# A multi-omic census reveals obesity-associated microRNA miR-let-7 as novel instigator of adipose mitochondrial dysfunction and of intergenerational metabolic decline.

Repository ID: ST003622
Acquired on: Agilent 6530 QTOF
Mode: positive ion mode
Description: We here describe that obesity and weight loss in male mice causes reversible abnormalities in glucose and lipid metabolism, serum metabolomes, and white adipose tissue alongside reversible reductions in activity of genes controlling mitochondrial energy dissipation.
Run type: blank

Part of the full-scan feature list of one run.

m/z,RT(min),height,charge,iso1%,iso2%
489.067,1.34,7.6e3,-,-,-
160.060,1.35,4.0e4,1,8,-
177.087,1.35,5.3e3,-,-,-
341.095,1.35,4.3e4,1,15,-
182.042,1.35,3.7e4,-,-,-
198.015,1.35,6.8e3,-,-,-
343.110,1.37,6.9e3,1,25,-
184.058,1.38,4.5e4,1,8,-
162.076,1.38,3.9e4,1,9,-
116.070,1.38,3.1e4,1,6,-
144.065,1.38,1.6e4,-,-,-
345.126,1.38,1.5e4,1,12,-
104.071,1.38,1.5e4,-,-,-
224.149,1.39,2.6e4,1,12,-
158.153,1.40,1.0e4,1,10,-
114.066,1.41,6.0e3,-,-,-
130.008,1.42,6.5e3,-,-,-
215.101,1.42,4.9e3,-,-,-
170.079,1.43,1.2e4,-,-,-
148.096,1.43,7.1e3,1,10,-
129.052,1.44,5.3e3,-,-,-
97.969,1.48,5.1e3,-,-,-
199.069,1.49,6.3e3,-,-,-
130.048,1.49,5.8e3,-,-,-
81.521,1.51,6.1e3,-,-,-
125.986,1.52,8.9e3,-,-,-
179.990,1.53,6.1e3,-,-,-
208.154,1.57,5.8e3,1,16,-
61.008,1.87,5.1e3,-,-,-
275.089,2.06,2.8e4,1,10,3
297.070,2.06,1.0e4,1,15,-
252.144,2.06,9.1e3,1,14,-
140.068,2.06,7.0e3,1,8,-
141.958,2.12,2.6e4,-,-,-
182.985,2.38,1.4e4,-,-,-
294.017,2.47,1.4e4,1,7,-
268.175,2.48,1.0e4,1,18,-
258.094,2.50,7.8e3,-,-,-
187.057,2.51,1.9e4,1,8,-
182.102,2.51,1.2e4,-,-,-
102.013,2.51,6.4e3,-,-,-
119.071,2.51,4.6e3,-,-,-
165.075,2.52,1.3e4,1,8,-
147.065,2.52,3.9e3,-,-,-
168.122,2.53,2.0e4,1,9,-
151.096,2.53,5.8e4,1,7,-
89.060,2.53,4.7e3,-,-,-
173.078,2.54,1.1e5,1,7,1
189.052,2.54,8.3e3,1,10,13
43.055,2.69,3.8e3,-,-,-
100.109,2.81,7.7e3,1,7,-
122.093,2.91,8.5e3,-,-,-
176.128,3.17,1.6e4,1,11,-
233.099,3.41,4.3e3,-,-,-
194.118,3.52,4.1e3,-,-,-
311.071,3.56,1.3e4,-,-,-
319.115,3.56,9.1e4,1,9,2
341.096,3.56,3.1e4,1,12,-
320.118,3.56,1.0e4,1,22,-
363.079,3.56,8.1e3,-,-,-
357.067,3.56,5.8e3,-,-,-
373.035,3.56,4.6e3,1,19,-
140.068,3.57,8.5e3,-,-,-
357.064,3.57,5.6e3,-,-,-
333.094,3.59,7.4e3,1,12,-
296.170,3.60,1.0e4,-,-,-
318.151,3.60,5.9e3,-,-,-
308.032,3.61,9.5e4,1,7,2
330.013,3.61,1.7e4,1,6,-
198.073,3.61,8.1e3,-,-,-
173.078,3.64,3.9e3,-,-,-
178.122,3.65,7.6e3,-,-,-
191.091,3.65,4.5e3,-,-,-
231.084,3.66,3.2e4,1,9,3
312.202,3.66,1.1e4,1,18,-
318.151,3.66,4.3e3,-,-,-
318.153,3.66,4.6e3,-,-,-
272.111,3.69,5.0e3,1,13,-
302.120,3.73,3.6e4,1,13,-
280.139,3.73,5.6e3,-,-,-
217.105,3.76,4.5e5,1,9,1
195.123,3.76,3.0e5,1,8,1
212.149,3.76,3.9e4,1,9,-
233.079,3.76,1.6e4,1,12,11
133.086,3.76,4.1e3,-,-,-
231.084,3.78,1.3e5,1,9,-
209.102,3.78,9.0e4,1,8,-
226.129,3.78,2.1e4,1,11,-
163.096,3.78,4.6e3,-,-,-
483.142,3.78,8.6e3,-,-,-
363.142,3.79,1.0e5,1,12,3
385.123,3.79,3.3e4,1,16,-
253.065,3.79,2.2e4,1,10,-
401.092,3.79,6.2e3,-,-,-
407.105,3.79,5.0e3,-,-,-
451.130,3.79,4.4e3,-,-,-
140.068,3.80,5.3e3,-,-,-
340.196,3.81,6.0e3,-,-,-
362.177,3.81,5.3e3,-,-,-
356.226,3.81,5.1e3,1,21,-
355.097,3.82,4.4e3,-,-,-
377.120,3.82,6.6e3,-,-,-
277.125,3.82,5.6e3,-,-,-
328.159,3.82,4.0e3,-,-,-
254.104,3.83,6.0e3,1,11,-
100.076,3.89,1.3e5,-,-,-
101.079,3.91,8.3e3,-,-,-
407.168,3.92,1.1e5,1,16,4
429.149,3.92,3.7e4,1,16,6
140.068,3.92,6.4e3,-,-,-
451.133,3.92,6.0e3,1,15,-
445.120,3.92,5.0e3,1,14,-
316.136,3.93,4.2e3,-,-,-
346.146,3.93,2.7e4,1,16,-
324.164,3.93,8.1e3,1,17,-
275.110,3.94,2.4e4,1,12,-
270.154,3.94,4.5e3,-,-,-
421.147,3.95,5.4e3,-,-,-
372.187,3.96,4.3e3,1,24,-
261.132,3.97,4.9e5,1,11,2
239.149,3.97,4.4e5,1,11,2
256.176,3.97,2.2e5,1,10,2
277.105,3.97,3.0e4,1,11,9
133.086,3.97,5.1e3,-,-,-
291.083,3.99,1.4e4,1,13,-
275.110,4.00,2.0e5,1,11,-
253.128,4.00,8.5e4,1,12,2
270.155,4.00,8.0e4,1,12,2
297.093,4.00,2.6e4,1,12,-
297.092,4.01,2.5e4,1,13,-
451.194,4.02,1.1e5,1,18,4
473.175,4.02,4.7e4,1,16,4
495.158,4.02,5.9e3,-,-,-
489.147,4.02,4.9e3,1,20,-
249.157,4.02,4.1e3,-,-,-
465.174,4.05,4.6e3,1,23,-
390.174,4.07,9.4e3,-,-,-
368.190,4.07,7.6e3,1,15,-
385.218,4.07,3.9e3,-,-,-
416.212,4.07,1.3e4,1,16,-
421.168,4.07,1.2e4,1,20,-
443.148,4.07,5.8e3,-,-,-
341.042,4.07,5.0e3,-,-,-
495.220,4.10,7.8e4,1,18,5
517.202,4.10,3.2e4,1,20,6
512.246,4.10,7.6e3,1,20,6
300.202,4.10,3.8e5,1,14,2
305.157,4.10,2.6e5,1,13,2
283.175,4.10,1.7e5,1,13,2
321.131,4.10,2.1e4,1,14,10
218.079,4.12,9.1e3,1,17,-
196.096,4.12,6.5e3,-,-,-
319.136,4.14,1.5e5,1,13,-
314.181,4.14,1.5e5,1,13,-
297.155,4.14,4.8e4,-,-,-
335.110,4.14,1.4e4,1,16,10
341.119,4.14,1.1e4,-,-,-
210.113,4.16,1.1e5,1,12,2
460.239,4.16,1.6e4,1,20,4
89.507,4.16,1.3e4,-,-,-
465.194,4.16,1.2e4,1,19,6
245.100,4.16,4.4e3,-,-,-
434.200,4.17,4.2e3,-,-,-
412.216,4.17,4.0e3,-,-,-
429.246,4.17,3.9e3,1,25,-
539.246,4.18,6.5e4,1,24,5
561.228,4.18,4.5e4,1,24,7
556.272,4.18,3.3e4,1,25,6
577.201,4.18,5.1e3,1,23,-
583.210,4.18,3.9e3,1,30,-
232.094,4.20,2.7e4,1,11,-
344.228,4.21,3.2e5,1,15,3
349.183,4.21,8.3e4,1,16,3
327.201,4.21,5.0e4,1,16,-
365.157,4.21,1.2e4,1,19,13
114.087,4.22,5.5e3,-,-,-
504.265,4.24,1.4e4,-,-,-
509.220,4.24,8.9e3,1,23,6
621.229,4.24,3.9e3,1,26,17
583.272,4.24,3.8e4,1,25,6
600.298,4.24,3.6e4,1,27,8
605.254,4.24,3.1e4,1,23,6
130.159,4.25,3.4e4,1,10,-
358.207,4.25,1.1e5,1,16,4
363.162,4.25,5.3e4,1,16,-
341.180,4.25,1.5e4,1,20,-
385.145,4.25,1.4e4,1,19,-
379.136,4.25,7.2e3,-,-,-
114.066,4.26,3.9e3,-,-,-
114.080,4.29,4.2e3,-,-,-
388.254,4.30,1.7e5,1,17,3
393.209,4.30,3.5e4,1,17,-
644.325,4.30,2.9e4,1,25,7
627.298,4.30,2.6e4,1,26,7
649.280,4.30,1.8e4,1,28,7
371.227,4.30,1.5e4,-,-,-
409.184,4.30,5.6e3,-,-,-
325.145,4.30,5.4e3,2,39,-
548.291,4.30,1.1e4,1,22,-
553.245,4.30,6.2e3,1,23,-
219.042,4.30,5.6e3,-,-,-
270.190,4.32,1.4e4,1,14,-
275.147,4.32,7.4e3,-,-,-
253.164,4.32,6.7e3,-,-,-
402.233,4.34,6.9e4,1,19,4
407.188,4.34,2.5e4,1,21,7
403.235,4.34,1.2e4,1,23,-
429.170,4.34,8.1e3,-,-,-
423.163,4.34,4.5e3,-,-,-
284.171,4.34,4.4e3,-,-,-
260.090,4.34,3.2e4,1,15,-
220.097,4.34,2.9e4,1,14,-
497.189,4.34,1.2e4,1,29,-
276.063,4.34,7.1e3,-,-,-
385.207,4.34,5.0e3,-,-,-
688.350,4.35,1.6e4,1,32,10
347.158,4.35,1.3e4,2,29,-
693.306,4.35,9.5e3,1,29,7
344.680,4.35,8.2e3,2,35,-
336.167,4.35,9.9e3,2,30,-
671.325,4.35,9.6e3,1,35,11
166.086,4.36,1.9e4,-,-,-
592.316,4.36,6.3e3,1,31,11
432.280,4.37,7.9e4,1,21,4
415.253,4.37,5.2e3,-,-,-
437.235,4.37,1.4e4,1,22,-
122.059,4.39,5.1e4,1,7,-
340.261,4.39,8.8e3,1,25,-
732.377,4.39,6.0e3,1,34,-
366.693,4.40,1.7e4,2,32,-
362.241,4.40,1.3e4,1,19,-
369.171,4.40,1.3e4,2,37,-
358.181,4.40,1.0e4,2,31,-
340.259,4.40,8.9e3,1,24,-
446.259,4.41,3.4e4,1,20,5
275.101,4.41,1.3e4,-,-,-
451.214,4.41,1.1e4,1,20,-
149.023,4.42,9.8e3,-,-,-
314.217,4.42,9.7e3,1,16,-
476.307,4.43,4.1e4,1,23,5
481.261,4.43,7.6e3,1,29,-
380.193,4.43,5.4e3,2,32,-
388.706,4.44,1.8e4,2,37,-
391.184,4.44,1.1e4,2,37,-
215.125,4.45,2.7e4,1,11,-
193.144,4.45,8.4e3,-,-,-
490.285,4.47,1.6e4,1,20,8
495.243,4.47,4.9e3,1,30,-
410.719,4.48,1.4e4,2,33,-
413.198,4.48,8.0e3,2,33,-
495.240,4.48,5.2e3,1,28,-
520.332,4.49,2.4e4,1,23,5
525.289,4.49,4.7e3,1,25,-
358.242,4.51,5.7e3,-,-,-
432.732,4.52,8.9e3,2,45,-
435.210,4.52,3.9e3,-,-,-
534.312,4.53,9.1e3,1,25,5
564.358,4.55,1.5e4,1,29,7
475.325,4.55,2.3e4,1,29,6
453.343,4.55,1.4e4,1,28,8
454.744,4.55,5.0e3,2,46,-
210.110,4.57,5.7e3,1,17,-
271.117,4.57,5.4e3,-,-,-
346.186,4.58,5.5e3,1,21,-
114.067,4.58,5.3e3,-,-,-
578.338,4.58,3.9e3,1,32,-
263.069,4.59,2.5e5,1,11,2
525.129,4.59,5.4e4,1,21,5
285.050,4.59,4.2e4,1,12,-
547.109,4.59,2.4e4,1,26,12
608.385,4.59,1.0e4,1,32,-
316.987,4.59,9.1e3,1,12,10
165.091,4.59,8.4e3,-,-,-
301.020,4.59,8.1e3,1,15,-
579.047,4.59,7.6e3,1,30,-
383.111,4.59,5.9e3,1,23,-
179.511,4.59,5.5e3,-,-,-
563.077,4.59,4.9e3,1,28,-
77.039,4.59,4.4e3,-,-,-
831.151,4.59,3.8e3,-,-,-
204.123,4.59,5.1e3,1,15,-
358.011,4.59,4.0e3,-,-,-
116.071,4.60,6.0e3,-,-,-
118.086,4.61,5.9e3,-,-,-
226.105,4.61,5.7e3,-,-,-
652.410,4.63,7.8e3,1,37,9
106.086,4.64,4.0e3,1,14,-
588.409,4.66,7.6e3,1,46,-
566.425,4.66,5.5e3,1,36,-
137.132,4.66,7.9e3,1,13,-
229.041,4.70,1.1e4,-,-,-
288.196,4.70,5.4e3,1,21,-
127.111,4.72,3.9e3,-,-,-
140.068,4.74,4.8e3,-,-,-
351.120,4.74,4.1e3,-,-,-
483.137,4.75,6.7e3,-,-,-
461.155,4.76,5.6e3,-,-,-
173.025,4.77,8.6e3,2,16,-
377.058,4.77,4.1e3,-,-,-
307.095,4.77,1.0e6,1,13,2
613.181,4.77,4.8e5,1,27,6
635.163,4.77,2.6e5,1,26,7
329.076,4.77,2.4e5,1,13,2
657.145,4.77,5.5e4,1,27,7
651.131,4.77,3.0e4,1,32,12
973.185,4.77,2.9e4,1,40,18
667.100,4.77,2.9e4,1,30,13
345.046,4.77,2.4e4,1,15,9
181.011,4.77,1.4e4,2,17,-
995.167,4.77,1.1e4,1,41,20
673.117,4.77,8.1e3,1,30,20
957.213,4.77,7.2e3,1,33,15
349.062,4.77,6.8e3,1,15,83
165.091,4.77,5.7e3,1,19,-
1027.106,4.77,4.3e3,1,46,34
941.235,4.77,4.2e3,1,57,97
689.082,4.77,4.2e3,1,37,-
361.013,4.78,1.9e4,1,21,9
77.039,4.78,8.9e3,1,8,-
209.117,4.78,5.1e3,-,-,-
985.211,4.78,5.0e3,1,48,20
427.137,4.78,4.1e3,-,-,-
417.128,4.78,1.2e4,1,21,5
395.147,4.78,8.0e3,1,19,-
304.191,4.79,3.5e4,1,17,2
296.149,4.79,8.2e3,1,20,-
505.181,4.79,6.0e3,1,27,-
483.199,4.80,4.6e3,-,-,-
281.173,4.82,3.9e3,-,-,-
125.986,4.83,4.4e3,-,-,-
461.154,4.83,4.0e3,-,-,-
483.137,4.83,2.3e4,1,22,-
439.171,4.83,5.7e3,1,28,-
140.068,4.85,4.8e3,-,-,-
285.131,4.85,6.3e3,-,-,-
245.137,4.86,3.9e3,-,-,-
395.147,4.86,9.1e3,-,-,-
527.162,4.87,2.8e4,-,-,-
354.155,4.87,7.1e3,1,25,-
116.071,4.87,4.7e3,-,-,-
417.128,4.88,4.7e3,1,20,-
505.180,4.88,8.9e3,1,23,-
483.198,4.88,7.5e3,-,-,-
461.154,4.89,1.8e4,1,18,-
439.172,4.89,1.2e4,1,22,-
657.207,4.89,4.0e3,1,32,-
304.190,4.89,1.7e4,1,20,-
747.200,4.89,6.5e3,-,-,-
421.083,4.89,4.4e3,-,-,-
351.121,4.90,2.0e6,1,16,3
701.234,4.90,7.3e5,1,32,8
373.103,4.90,5.5e5,1,15,3
723.214,4.90,1.5e5,1,30,11
755.151,4.90,4.3e4,1,33,13
739.183,4.90,2.6e4,1,37,17
203.024,4.90,1.3e4,2,19,-
165.091,4.90,8.6e3,1,14,-
77.039,4.90,8.0e3,-,-,-
195.038,4.90,8.0e3,2,19,-
393.088,4.90,7.3e3,-,-,-
169.026,4.90,3.8e3,-,-,-
389.074,4.90,4.4e4,1,15,8
405.039,4.90,2.4e4,1,20,11
125.000,4.90,8.1e3,-,-,-
549.207,4.91,1.8e4,1,26,7
527.223,4.91,6.6e3,1,27,-
777.134,4.91,5.0e3,-,-,-
745.196,4.91,7.3e4,1,31,-
761.170,4.91,1.0e4,1,35,-
137.132,4.92,4.4e4,1,11,-
81.070,4.92,1.4e4,1,8,-
483.197,4.93,1.8e4,-,-,-
505.180,4.93,1.7e4,1,21,-
395.086,4.94,7.4e3,-,-,-
218.211,4.94,4.9e3,1,17,-
588.276,4.94,8.8e3,1,32,-
615.215,4.94,6.8e3,1,27,9
593.233,4.94,5.8e3,1,33,9
439.172,4.95,1.8e4,1,18,5
461.154,4.95,1.7e4,1,21,5
141.958,4.95,8.5e3,-,-,-
499.111,4.95,3.9e3,-,-,-
549.206,4.96,1.3e4,1,26,-
182.984,4.96,5.9e3,-,-,-
632.303,4.96,5.5e3,1,35,-
587.164,4.96,4.3e3,1,31,-
505.181,4.98,2.0e4,1,24,6
637.258,4.98,5.1e3,-,-,-
484.200,4.98,4.5e3,-,-,-
395.147,4.99,3.0e6,1,19,3
417.129,4.99,7.5e5,1,18,3
789.286,4.99,3.1e5,1,35,9
811.267,4.99,7.9e4,1,35,16
433.100,4.99,6.2e4,1,19,10
843.204,4.99,3.7e4,1,38,17
449.066,4.99,3.0e4,-,-,-
827.234,4.99,2.4e4,1,35,15
125.000,4.99,1.1e4,-,-,-
217.051,4.99,8.5e3,2,22,-
77.039,4.99,7.4e3,-,-,-
